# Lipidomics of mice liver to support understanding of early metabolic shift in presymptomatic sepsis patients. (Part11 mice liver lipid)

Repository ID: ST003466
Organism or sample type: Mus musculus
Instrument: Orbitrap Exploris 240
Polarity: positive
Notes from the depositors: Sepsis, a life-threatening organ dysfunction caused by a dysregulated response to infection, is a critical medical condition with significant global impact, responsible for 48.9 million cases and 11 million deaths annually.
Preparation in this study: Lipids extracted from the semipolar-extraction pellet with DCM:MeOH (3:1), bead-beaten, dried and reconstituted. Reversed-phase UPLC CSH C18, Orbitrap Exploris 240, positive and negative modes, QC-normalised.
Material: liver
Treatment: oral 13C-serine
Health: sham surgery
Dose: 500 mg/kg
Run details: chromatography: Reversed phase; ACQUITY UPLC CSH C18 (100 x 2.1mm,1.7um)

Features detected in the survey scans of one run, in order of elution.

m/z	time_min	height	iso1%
572.437	6.56	2.3e5	-
227.451	6.56	2.1e5	-
566.073	6.57	2.5e5	-
704.519	6.57	2.4e5	-
484.384	6.57	2.1e5	-
570.458	6.57	2.0e5	-
840.507	6.58	2.7e5	-
242.121	6.58	2.2e5	-
376.396	6.58	2.2e5	-
738.507	6.60	2.3e6	60
794.569	6.60	2.1e6	57
778.535	6.60	1.7e6	49
776.522	6.60	1.2e6	45
652.494	6.60	5.7e5	25
915.196	6.60	5.0e5	-
942.227	6.60	4.5e5	51
882.599	6.60	3.0e5	-
798.528	6.60	2.9e5	-
970.259	6.60	2.6e5	-
716.516	6.60	2.4e5	-
759.591	6.61	1.4e6	78
570.547	6.61	1.4e6	34
913.198	6.61	9.4e5	-
742.560	6.61	7.0e5	46
941.230	6.61	3.8e5	-
350.892	6.61	2.9e5	-
236.168	6.61	2.5e5	-
816.585	6.61	1.9e5	-
788.522	6.62	4.1e5	45
767.536	6.62	3.0e5	-
968.261	6.62	3.0e5	-
824.541	6.62	2.2e5	-
790.537	6.63	1.2e6	55
397.754	6.63	4.5e5	55
762.507	6.63	3.6e5	57
678.509	6.64	8.1e5	34
371.241	6.64	6.0e5	-
282.905	6.64	4.0e5	-
730.536	6.64	2.5e5	40
338.342	6.64	2.5e5	-
858.598	6.64	2.2e5	-
834.572	6.65	1.1e6	67
752.522	6.65	8.0e5	51
780.551	6.65	7.2e5	-
769.558	6.65	3.4e5	-
331.248	6.65	2.7e5	-
839.528	6.65	2.5e5	-
766.574	6.65	2.2e5	53
988.213	6.65	1.9e5	-
386.378	6.65	1.9e5	-
371.264	6.66	8.1e5	46
659.491	6.66	3.0e5	-
401.738	6.66	1.9e5	-
714.506	6.67	7.0e5	-
786.506	6.67	3.4e5	68
578.478	6.68	7.4e5	44
940.229	6.69	5.4e5	-
1000.269	6.71	4.5e5	96
916.193	6.71	3.5e5	-
725.557	6.72	2.3e6	41
929.592	6.73	5.6e5	-
837.201	6.74	1.1e6	-
859.537	6.75	1.1e6	151
892.532	6.75	9.2e5	-
423.765	6.76	8.5e5	-
879.655	6.76	7.2e5	-
838.197	6.77	1.2e6	-
201.639	6.77	1.2e6	-
836.198	6.77	1.2e6	-
227.449	6.77	1.0e6	-
1269.319	6.77	7.3e5	190
201.767	6.77	6.3e5	-
1232.837	6.78	1.6e6	-
896.539	6.78	1.6e6	-
926.521	6.78	1.2e6	-
809.527	6.78	1.2e6	-
1233.340	6.78	1.1e6	-
640.231	6.78	9.9e5	-
201.645	6.79	2.6e6	27
1228.324	6.79	2.3e6	182
808.496	6.79	2.1e6	-
1229.829	6.79	2.0e6	88
1262.316	6.79	1.4e6	128
928.592	6.79	1.4e6	-
1270.815	6.79	1.4e6	103
864.623	6.79	8.2e5	-
831.561	6.80	2.4e6	-
422.762	6.80	1.9e6	58
860.541	6.80	1.4e6	62
1279.330	6.80	1.2e6	-
776.232	6.80	9.7e5	-
1293.308	6.80	8.9e5	84
963.534	6.80	6.8e5	-
914.195	6.81	1.5e6	-
913.197	6.81	1.2e6	-
958.511	6.81	1.0e6	-
897.544	6.82	1.6e6	-
990.524	6.82	1.0e6	-
1254.330	6.84	1.6e6	-
962.530	6.84	1.3e6	-
